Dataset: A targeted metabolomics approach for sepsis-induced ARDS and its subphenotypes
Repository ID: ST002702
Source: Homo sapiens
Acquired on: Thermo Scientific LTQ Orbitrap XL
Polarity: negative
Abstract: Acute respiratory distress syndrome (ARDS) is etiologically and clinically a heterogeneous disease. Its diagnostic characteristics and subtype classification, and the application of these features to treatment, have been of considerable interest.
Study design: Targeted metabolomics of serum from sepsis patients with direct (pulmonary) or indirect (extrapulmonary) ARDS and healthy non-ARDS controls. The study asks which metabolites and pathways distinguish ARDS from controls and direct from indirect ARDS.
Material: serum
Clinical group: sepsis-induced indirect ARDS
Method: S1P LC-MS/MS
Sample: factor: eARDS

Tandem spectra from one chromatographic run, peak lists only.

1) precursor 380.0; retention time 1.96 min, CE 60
high (>50%): 175.0
mid (15-50%): 66.0 / 77.2 / 77.2 / 86.3 / 93.4 / 93.4 / 93.4 / 101.4 / 101.4 / 105.7 / 105.7 / 105.7 / 115.3 / 115.3 / 115.3 / 115.3 / 145.9 / 145.9 / 146.0 / 281.1 / 373.6

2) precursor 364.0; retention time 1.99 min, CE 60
high (>50%): 77.2 / 93.4 / 105.7 / 115.3 / 145.9 / 164.9 / 307.1
mid (15-50%): 66.0 / 77.2 / 77.2 / 86.3 / 93.4 / 93.4 / 100.0 / 101.4 / 105.7 / 115.3 / 115.3 / 145.9 / 146.0 / 190.6 / 349.2

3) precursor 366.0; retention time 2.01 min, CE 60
high (>50%): 93.4 / 101.4 / 105.7 / 115.3 / 115.3 / 145.9 / 263.1 / 307.1 / 349.2
mid (15-50%): 66.0 / 77.2 / 100.0 / 166.9

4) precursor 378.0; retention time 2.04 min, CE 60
high (>50%): 175.0 / 376.2
mid (15-50%): 66.0 / 77.2 / 93.4 / 100.0 / 101.4 / 105.7 / 115.3 / 145.9 / 169.0 / 373.6

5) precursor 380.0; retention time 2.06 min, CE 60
high (>50%): 175.0 / 281.1
mid (15-50%): 66.0 / 77.2 / 77.2 / 77.2 / 86.3 / 93.4 / 93.4 / 93.4 / 101.4 / 105.7 / 105.7 / 105.7 / 108.0 / 115.3 / 115.3 / 115.3 / 145.9 / 145.9 / 146.0 / 373.6

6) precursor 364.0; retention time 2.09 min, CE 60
high (>50%): 93.4 / 105.7 / 115.3 / 115.3 / 115.3 / 145.9 / 164.9 / 307.1
mid (15-50%): 66.0 / 77.2 / 77.2 / 93.4 / 100.0 / 101.4 / 159.0 / 263.1 / 309.2 / 349.2

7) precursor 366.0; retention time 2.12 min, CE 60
high (>50%): 77.2 / 93.4 / 101.4 / 105.7 / 115.3 / 145.9 / 263.1 / 307.1 / 309.2
mid (15-50%): 66.0 / 108.0 / 281.1 / 349.2

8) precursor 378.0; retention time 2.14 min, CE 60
high (>50%): 175.0 / 376.3
mid (15-50%): 77.2 / 77.2 / 77.2 / 86.3 / 93.4 / 93.4 / 93.4 / 101.4 / 101.4 / 105.7 / 105.7 / 105.7 / 115.3 / 115.3 / 115.3 / 145.9 / 145.9 / 146.0 / 169.0 / 373.6

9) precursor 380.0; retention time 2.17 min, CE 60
high (>50%): 175.0 / 281.1
mid (15-50%): 77.2 / 93.4 / 101.4 / 105.7 / 115.3 / 115.3 / 115.3 / 146.0 / 146.0 / 303.1 / 307.1
low (<15%): 77.2 / 77.2 / 93.4 / 93.4 / 101.4 / 105.7 / 145.9 / 242.0 / 373.6

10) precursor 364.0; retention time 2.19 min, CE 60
high (>50%): 105.7 / 115.3 / 115.3 / 115.3 / 115.3 / 145.9 / 164.9 / 263.1 / 285.0 / 307.1
mid (15-50%): 66.0 / 77.2 / 77.2 / 93.4 / 93.4 / 100.0 / 101.4 / 101.4 / 115.3 / 145.9 / 145.9 / 349.2

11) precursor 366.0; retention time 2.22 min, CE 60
high (>50%): 77.2 / 77.2 / 77.2 / 93.4 / 93.4 / 93.4 / 101.4 / 105.7 / 115.3 / 115.3 / 115.3 / 145.9 / 145.9 / 146.0 / 263.1 / 307.1 / 309.2
mid (15-50%): 101.4 / 105.7 / 190.6 / 281.1 / 349.2

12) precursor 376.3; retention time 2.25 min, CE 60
high (>50%): 175.0 / 376.3
mid (15-50%): 66.0 / 77.2 / 93.4 / 96.9 / 100.0 / 105.7 / 115.3 / 115.3 / 115.3 / 115.3 / 145.9 / 169.0
low (<15%): 77.2 / 77.2 / 77.2 / 101.4 / 101.4 / 108.0 / 115.3 / 373.6
